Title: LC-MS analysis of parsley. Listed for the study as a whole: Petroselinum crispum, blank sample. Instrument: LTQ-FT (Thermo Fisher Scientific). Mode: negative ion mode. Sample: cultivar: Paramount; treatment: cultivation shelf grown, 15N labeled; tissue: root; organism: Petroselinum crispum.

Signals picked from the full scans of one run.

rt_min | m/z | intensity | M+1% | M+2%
10.83 | 618.6487 | 1.8e4 | - | -
10.83 | 786.5701 | 1.6e4 | - | -
10.83 | 792.5281 | 1.6e4 | - | -
10.83 | 622.7097 | 1.4e4 | - | -
10.83 | 876.4888 | 1.4e4 | - | -
10.83 | 460.7431 | 1.3e4 | - | -
10.83 | 542.7375 | 1.3e4 | - | -
10.83 | 770.5974 | 1.2e4 | - | -
10.87 | 180.9209 | 3.4e4 | - | -
10.87 | 702.6096 | 2.3e4 | - | -
10.87 | 552.7713 | 2.2e4 | - | -
10.87 | 686.5844 | 1.6e4 | - | -
10.87 | 580.6931 | 1.6e4 | - | -
10.87 | 748.5637 | 1.6e4 | - | -
10.87 | 736.5552 | 1.6e4 | - | -
10.87 | 720.5814 | 1.4e4 | - | -
10.87 | 402.8037 | 1.4e4 | - | -
10.87 | 838.4825 | 1.3e4 | - | -
10.87 | 550.6612 | 1.2e4 | - | -
10.87 | 620.6463 | 1.1e4 | - | -
10.87 | 878.4867 | 1.1e4 | - | -
10.90 | 438.7618 | 4.7e4 | - | -
10.90 | 738.5451 | 3.1e4 | - | -
10.90 | 422.7877 | 2.8e4 | - | -
10.90 | 492.7218 | 2.1e4 | - | -
10.90 | 740.5433 | 2.0e4 | - | -
10.90 | 754.5715 | 1.8e4 | - | -
10.90 | 734.5568 | 1.7e4 | - | -
10.90 | 702.5585 | 1.5e4 | - | -
10.90 | 248.9089 | 1.5e4 | - | -
10.90 | 824.4753 | 1.4e4 | - | -
10.90 | 788.5689 | 1.3e4 | - | -
10.90 | 1012.4131 | 1.3e4 | - | -
10.90 | 826.4721 | 1.3e4 | - | -
10.90 | 1028.3883 | 1.1e4 | - | -
10.94 | 400.8059 | 6.4e4 | - | -
10.94 | 452.7677 | 6.0e4 | - | -
10.94 | 574.6852 | 5.8e4 | - | -
10.94 | 610.6728 | 4.4e4 | - | -
10.94 | 678.6085 | 4.3e4 | - | -
